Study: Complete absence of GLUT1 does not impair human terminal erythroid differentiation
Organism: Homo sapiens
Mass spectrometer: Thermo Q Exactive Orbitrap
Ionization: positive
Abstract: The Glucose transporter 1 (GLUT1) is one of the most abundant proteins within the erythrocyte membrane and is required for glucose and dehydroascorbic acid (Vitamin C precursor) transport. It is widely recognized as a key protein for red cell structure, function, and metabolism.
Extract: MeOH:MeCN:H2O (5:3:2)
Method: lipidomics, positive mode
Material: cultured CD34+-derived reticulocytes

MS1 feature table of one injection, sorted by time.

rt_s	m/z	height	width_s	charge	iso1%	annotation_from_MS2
16	238.863	9.0e5	6	-	-
16	386.912	8.2e5	5	-	-
16	162.951	7.1e5	5	-	-
16	296.821	6.3e5	5	-	-
16	480.990	6.1e5	5	-	-
16	374.973	5.7e5	5	-	-
16	298.818	4.7e5	5	-	-
16	134.019	4.5e5	6	-	-
16	381.079	4.0e5	7	-	-
16	302.829	3.9e5	5	-	-
16	240.859	3.3e5	7	-	-
16	476.961	3.0e5	7	-	-
17	260.928	1.6e7	6	1	4
17	244.954	1.5e7	6	1	4
17	164.930	4.7e6	10	-	-
17	408.960	3.2e6	6	-	-
17	482.893	2.5e6	5	-	-
17	252.857	2.3e6	5	-	-
17	400.889	1.9e6	5	-	-
17	254.854	1.9e6	5	-	-
17	498.866	1.7e6	5	-	-
17	321.131	1.6e6	6	-	-
17	484.889	1.6e6	4	-	-
17	458.848	1.5e6	5	-	-
17	466.919	1.4e6	5	-	-
17	342.931	1.3e6	5	-	-
17	416.863	1.3e6	5	-	-
17	277.105	1.3e6	6	-	-
17	564.896	1.2e6	5	-	-
17	326.957	1.1e6	5	-	-
17	270.828	1.1e6	4	-	-
17	474.822	1.0e6	5	-	-
17	439.005	1.0e6	6	-	-
17	318.886	9.8e5	5	-	-
17	418.860	9.5e5	5	-	-
17	468.915	9.2e5	5	-	-
17	410.957	9.0e5	5	-	-
17	566.893	8.7e5	5	-	-
17	365.157	8.3e5	6	-	-
17	558.822	8.3e5	4	-	-
17	521.009	8.1e5	5	-	-
17	646.898	7.9e5	5	-	-
17	492.960	7.6e5	5	-	-
17	548.922	7.4e5	4	-	-
17	556.825	6.5e5	4	-	-
17	409.183	6.5e5	5	-	-
17	497.235	6.3e5	4	-	-
17	454.979	6.1e5	5	-	-
17	453.209	6.0e5	5	-	-
17	505.034	5.5e5	6	-	-
17	344.928	5.5e5	5	-	-
17	541.262	5.5e5	4	-	-
17	492.793	5.4e5	4	-	-
17	318.803	5.0e5	5	-	-
17	629.314	4.8e5	4	-	-
17	490.796	4.6e5	5	-	-
17	585.288	4.5e5	5	-	-
17	264.923	4.4e5	5	-	-
17	587.037	3.4e5	5	-	-
17	233.079	3.4e5	6	-	-
17	254.836	3.3e5	6	-	-
17	320.800	3.2e5	5	-	-
17	307.045	3.2e5	6	-	-
17	275.939	2.8e5	5	-	-
17	225.034	2.3e5	8	-	-
18	268.998	4.9e7	6	1	7
18	284.972	4.4e7	6	1	6
18	186.995	1.9e7	6	1	5
18	448.978	1.5e7	6	1	12
18	433.004	1.2e7	6	1	10
18	530.981	9.6e6	6	1	13
18	366.975	9.2e6	6	1	9
18	276.902	8.7e6	6	-	-
18	464.952	8.2e6	6	1	11
18	515.007	7.9e6	6	1	12
18	546.955	6.2e6	5	1	12
18	351.001	6.1e6	6	1	9
18	315.017	5.4e6	7	1	8
18	292.875	4.3e6	5	-	-
18	424.934	4.2e6	5	-	-
18	278.899	4.0e6	5	-	-
18	506.937	3.9e6	5	1	14
18	612.984	3.8e6	5	1	18
18	365.073	3.7e6	6	-	-
18	316.920	3.6e6	5	-	-
18	522.911	3.4e6	5	-	-
18	597.010	3.2e6	5	1	15
18	440.908	3.0e6	5	-	-
18	628.958	2.9e6	5	-	-
18	480.926	2.6e6	5	1	11
18	381.047	2.5e6	5	-	-
18	447.076	2.5e6	6	-	-
18	490.963	2.4e6	6	-	-
18	604.914	2.4e6	4	-	-
18	562.929	2.4e6	5	-	-
18	588.940	2.3e6	5	-	-
18	694.987	2.2e6	4	-	-
18	463.050	2.2e6	5	-	-
18	294.873	2.2e6	5	-	-
18	538.885	1.7e6	4	-	-
18	710.961	1.7e6	5	-	-
18	426.931	1.6e6	5	-	-
18	686.916	1.5e6	4	-	-
18	679.013	1.5e6	5	-	-
18	524.908	1.4e6	4	-	-
18	670.942	1.4e6	4	-	-
18	442.905	1.3e6	5	-	-
18	644.932	1.3e6	5	-	-
18	500.863	1.3e6	5	-	-
18	580.869	1.2e6	5	-	-
18	456.882	1.2e6	4	-	-
18	572.966	1.2e6	5	-	-
18	620.887	1.1e6	4	-	-
18	776.989	1.1e6	6	-	-
18	397.021	1.1e6	6	-	-
18	529.079	1.1e6	5	-	-
18	479.024	1.0e6	4	-	-
18	606.911	1.0e6	4	-	-
18	702.890	9.6e5	4	-	-
18	590.938	9.5e5	4	-	-
18	792.962	9.0e5	6	-	-
18	768.919	8.9e5	4	-	-
18	582.867	8.6e5	5	-	-
18	752.945	8.4e5	4	-	-
18	540.882	8.4e5	4	-	-
18	358.905	8.4e5	5	-	-
18	627.056	8.3e5	4	-	-
18	784.893	8.2e5	4	-	-
18	516.837	7.9e5	5	-	-
18	688.914	7.8e5	4	-	-
18	342.847	7.4e5	6	-	-
18	761.016	7.1e5	5	-	-
18	654.969	6.9e5	4	-	-
18	458.878	6.7e5	4	-	-
18	664.870	6.6e5	5	-	-
18	672.940	6.6e5	4	-	-
18	284.009	6.4e5	5	-	-
18	850.922	6.2e5	4	-	-
18	299.983	6.1e5	5	-	-
18	678.846	5.8e5	4	-	-
18	561.027	5.6e5	5	-	-
18	622.885	5.6e5	4	-	-
18	358.821	5.5e5	5	-	-
18	313.999	5.1e5	4	-	-
18	326.873	4.7e5	5	-	-
18	834.948	4.6e5	4	-	-
18	434.834	4.4e5	5	-	-
18	643.030	4.4e5	4	-	-
18	554.859	4.3e5	4	-	-
18	262.841	3.7e5	5	-	-
18	736.972	3.5e5	5	-	-
18	843.019	3.2e5	5	-	-
18	344.844	3.1e5	5	-	-
18	360.818	2.5e5	5	-	-
19	300.946	1.5e7	6	1	7
19	202.969	1.5e7	6	1	4
19	136.940	8.9e6	6	-	-
19	218.943	7.2e6	6	-	-
19	382.949	5.6e6	5	1	10
19	180.904	4.7e6	9	-	-
19	196.878	3.3e6	9	-	-
19	398.923	1.6e6	5	-	-
19	138.938	1.4e6	5	-	-
19	366.892	1.3e6	5	-	-
19	220.941	1.1e6	5	-	-
19	234.917	9.4e5	5	-	-
19	350.918	8.8e5	5	-	-
19	212.852	7.8e5	6	-	-
19	318.918	7.2e5	5	-	-
19	262.907	7.1e5	6	-	-
19	144.927	6.8e5	5	-	-
19	246.933	6.5e5	5	-	-
19	308.933	6.1e5	5	-	-
19	160.901	5.5e5	5	-	-
19	198.876	5.0e5	6	-	-
19	344.910	4.9e5	6	-	-
19	146.019	4.5e5	6	-	-
19	419.002	3.9e5	10	-	-
19	360.884	3.6e5	4	-	-
19	226.988	3.6e5	5	-	-
19	182.902	3.3e5	7	-	-
19	374.795	2.4e5	4	-	-
19	330.957	2.1e5	9	-	-
19	174.896	2.0e5	7	-	-
21	142.948	1.1e6	14	-	-
21	158.922	4.2e5	9	-	-
21	189.160	2.8e5	9	-	-
21	379.130	2.4e5	8	-	-
21	326.904	2.3e5	8	-	-
21	332.912	2.1e5	6	-	-
21	348.886	2.0e5	6	-	-
21	344.984	1.9e5	28	-	-
22	485.358	7.4e5	5	1	27	C26H49N2O6+
22	310.930	3.3e5	9	-	-
22	382.015	2.3e5	6	-	-
22	206.055	1.8e5	9	-	-
23	411.296	5.0e5	8	1	23
23	288.948	4.9e5	13	-	-
23	523.314	4.8e5	5	-	-
23	508.003	3.6e5	26	1	11
23	311.185	3.4e5	4	-	-
23	529.986	2.2e5	9	-	-
24	615.179	3.3e6	4	1	36
24	282.204	1.0e6	4	-	-
24	298.178	1.0e6	4	-	-
24	228.196	5.7e5	5	-	-
24	184.073	4.4e5	15	-	-
24	322.077	3.3e5	15	-	-	C11H16NO10+
26	266.967	5.4e5	30	-	-
26	339.154	5.2e5	4	-	-
26	355.128	3.9e5	4	-	-
27	293.084	6.1e6	4	1	17	C15H16O4S [M+H]+
27	331.040	1.1e6	4	1	15
27	353.142	1.0e6	4	1	17
27	310.111	8.9e5	4	-	-
27	315.066	8.6e5	4	-	-
27	351.137	2.2e5	4	-	-
28	188.201	1.1e6	4	1	13
32	225.148	1.1e6	4	1	14
32	425.136	2.1e5	5	-	-
35	329.006	4.4e5	7	1	12
35	327.008	4.0e5	5	-	-
35	348.990	2.1e5	4	-	-
37	599.390	4.6e5	5	1	34
39	323.159	2.8e6	5	1	19
39	339.133	1.8e6	5	1	18
39	296.222	1.2e6	5	-	-
39	405.162	6.2e5	5	-	-
39	421.136	5.4e5	5	-	-
39	355.107	3.5e5	5	-	-
39	317.151	3.4e5	5	-	-
39	487.166	2.4e5	5	-	-
42	473.265	6.5e5	5	1	24
42	599.390	4.9e5	5	1	34
42	453.167	3.0e5	5	-	-
45	267.123	2.2e6	5	1	15
45	435.214	1.7e6	4	1	23
45	341.196	1.1e6	5	1	18	C18H29O6+
45	414.285	8.6e5	5	1	23
45	285.133	7.9e5	5	1	15	C14H21O6+
45	397.259	7.1e5	5	1	24
45	419.240	6.2e5	5	1	23
45	323.185	5.0e5	5	1	19	C18H27O5+
45	195.102	2.1e5	5	-	-
46	280.137	5.5e5	4	-	-	2-Methyl-4'-(methylthio)-2-morpholinopropiophenone, C15H21NO2S [M+H]+
48	343.296	5.9e5	7	1	19	C19H39N2O3+
48	272.258	2.5e5	5	-	-
48	240.232	2.0e5	5	-	-
49	384.772	3.0e5	13	2	42
49	768.537	2.9e5	14	1	50
54	301.285	7.8e5	4	1	17
56	274.274	3.1e5	5	-	-
56	560.379	2.0e5	4	-	-
57	200.237	8.9e5	7	1	14
57	165.051	2.8e5	77	-	-
57	225.108	2.0e5	77	-	-
58	223.064	2.8e5	7	-	-
62	581.406	2.7e5	5	2	57
62	603.419	2.1e5	5	-	-
63	253.264	3.3e5	7	1	16
63	537.380	2.6e5	4	2	62
63	559.393	2.6e5	5	-	-
65	214.253	4.0e6	7	1	14
65	181.028	3.6e5	86	-	-
65	515.367	2.4e5	5	-	-
65	493.353	2.1e5	4	-	-
67	304.300	2.6e7	7	1	23	C21H38N [M]+
67	230.248	1.4e6	5	1	15
67	293.175	4.1e5	7	1	22
67	653.405	1.8e5	5	2	78
69	199.999	6.0e5	129	1	6
69	184.082	5.2e5	107	1	4
69	158.165	3.2e5	56	1	10	C8H20N3+
69	609.379	2.5e5	5	2	65
70	748.541	2.7e5	5	-	-
70	587.366	2.4e5	5	2	61
70	565.353	2.4e5	5	2	67
71	660.489	3.3e5	4	-	-
71	704.515	2.8e5	5	-	-
72	616.463	3.5e5	5	-	-	C30H66NO11+
72	980.594	2.0e5	5	1	55
74	460.294	6.0e5	4	-	-
74	378.240	5.7e5	12	1	21
74	572.437	3.8e5	5	-	-	C28H62NO10+
74	892.541	2.2e5	5	1	47
75	468.390	4.7e5	5	-	-
75	528.411	4.3e5	5	-	-
75	848.515	2.7e5	5	1	51
76	484.385	4.5e5	5	-	-
76	804.489	2.8e5	5	-	-
78	256.300	1.7e6	5	1	18	C17H38N+
78	279.159	1.2e6	7	1	18
78	371.327	7.6e5	5	-	-	C21H43N2O3+
78	440.358	4.3e5	5	-	-
78	267.172	3.2e5	5	-	-
78	317.115	2.8e5	7	-	-
79	149.023	1.3e6	7	1	9
79	301.141	7.6e5	7	1	19
79	205.086	4.8e5	5	1	13
79	191.070	3.9e5	7	1	13	C11H11O3+
79	209.081	3.8e5	7	-	-
79	396.332	3.0e5	5	-	-	C20H46NO6+
82	713.421	6.5e5	4	-	-
82	399.250	2.4e5	5	-	-
82	335.279	2.0e5	5	-	-
83	882.568	7.4e5	4	1	53
83	441.788	6.2e5	4	2	54
83	329.316	5.2e5	4	-	-
83	854.583	2.5e5	4	-	-
83	898.609	2.1e5	5	-	-
84	810.557	3.8e5	5	1	42
84	298.347	2.4e5	7	1	23
84	443.305	2.1e5	8	-	-
84	371.163	2.1e5	5	-	-
86	228.269	2.0e6	5	1	16	C15H34N+
86	766.531	5.0e5	5	1	45
87	722.504	4.8e5	5	1	36
88	380.256	3.9e6	9	1	20	SPBP 18:1;O2, C18H38NO5P [M+H]+
88	264.268	8.5e5	9	1	20
88	542.426	4.4e5	4	-	-
88	678.478	4.3e5	5	1	38
88	299.258	4.0e5	10	1	20
88	362.245	2.7e5	9	1	18
88	402.238	2.4e5	8	-	-
88	341.305	2.4e5	12	-	-	C21H41O3+
88	668.074	2.2e5	7	1	44
90	498.400	5.1e5	4	-	-
90	590.426	4.8e5	5	1	34
90	634.452	4.6e5	5	1	38	C33H64NO10+
90	544.340	3.8e5	8	-	-
90	244.139	2.6e5	127	-	-
91	332.331	5.3e6	5	1	25	C23H42N [M]+
91	454.374	5.8e5	4	-	-
91	200.059	3.3e5	138	1	8
91	223.064	2.2e5	5	-	-
92	410.347	5.7e5	5	-	-
92	546.400	3.6e5	5	1	31	C29H56NO8+
92	297.082	3.0e5	5	-	-
92	277.176	2.9e5	137	-	-	C12H25N2O5+
92	339.289	2.1e5	7	-	-
92	541.351	1.9e5	5	-	-
93	242.284	5.4e6	7	1	17	C16H36N+
93	502.293	2.4e6	7	1	28
93	520.340	2.1e6	4	1	28
95	258.279	1.8e6	5	1	16
95	458.347	1.9e5	5	-	-
96	382.272	6.2e5	12	1	21
96	644.494	1.9e5	7	1	39
97	400.342	1.3e6	5	-	-	C23H46NO4+
97	281.295	6.3e5	5	-	-
97	528.308	3.4e5	9	-	-
97	282.279	2.8e5	7	-	-
97	600.468	2.7e5	7	1	30
97	556.442	2.7e5	7	1	30
99	618.400	2.2e6	4	-	-
99	620.406	1.9e5	7	-	-
100	284.331	2.0e6	7	1	19
100	328.321	8.7e5	7	-	-
100	512.416	3.3e5	7	1	27
100	666.434	3.0e5	5	-	-
101	466.293	6.5e5	4	-	-	LPE 17:1, C22H44NO7P [M+H]+
101	256.263	4.1e5	7	-	-
101	546.355	4.0e5	5	1	34	LPC 20:3, C28H52NO7P [M+H]+
101	468.390	4.0e5	5	1	23
103	496.340	2.1e7	5	1	27
103	326.378	2.9e6	5	1	22
103	518.321	7.6e5	5	-	-
103	594.376	6.2e5	4	-	-
103	424.363	3.5e5	5	1	25
103	402.358	3.2e5	5	-	-
103	614.483	1.9e5	13	-	-
104	474.273	9.0e5	4	-	-
104	570.457	2.1e5	14	1	33
104	678.433	1.9e5	7	1	41
105	583.324	2.0e6	5	-	-
105	454.293	1.9e6	5	1	23
105	526.314	1.5e6	5	1	26
105	624.350	1.1e6	4	-	-	C29H55NO11P+
105	601.334	1.0e6	5	1	31
105	227.223	7.5e5	67	1	14	C12H27N4+
105	341.305	6.3e5	5	1	22
105	552.329	4.7e5	4	-	-	C26H51NO9P+
105	610.335	3.2e5	5	-	-
105	526.431	2.7e5	13	-	-
105	402.239	2.0e5	5	-	-
107	522.355	5.6e6	5	1	29	C26H53NO7P+
107	475.297	2.9e6	5	-	-
107	533.350	1.8e6	5	-	-	C30H50N2O4P+
107	492.323	1.7e6	5	-	-
107	330.336	9.9e5	4	-	-
107	550.350	2.5e5	4	-	-
107	544.337	1.9e5	5	-	-
108	530.324	1.2e6	5	1	31	LPE 22:4, C27H48NO7P [M+H]+
108	636.423	4.4e5	5	-	-	C32H63NO9P+
108	850.542	2.1e5	5	-	-
109	747.478	1.5e6	5	1	48
109	706.452	9.4e5	5	1	45
109	360.362	8.2e5	5	1	27	C25H46N [M]+
109	480.308	8.1e5	7	1	26	C23H47NO7P+
109	480.345	3.8e5	5	1	28
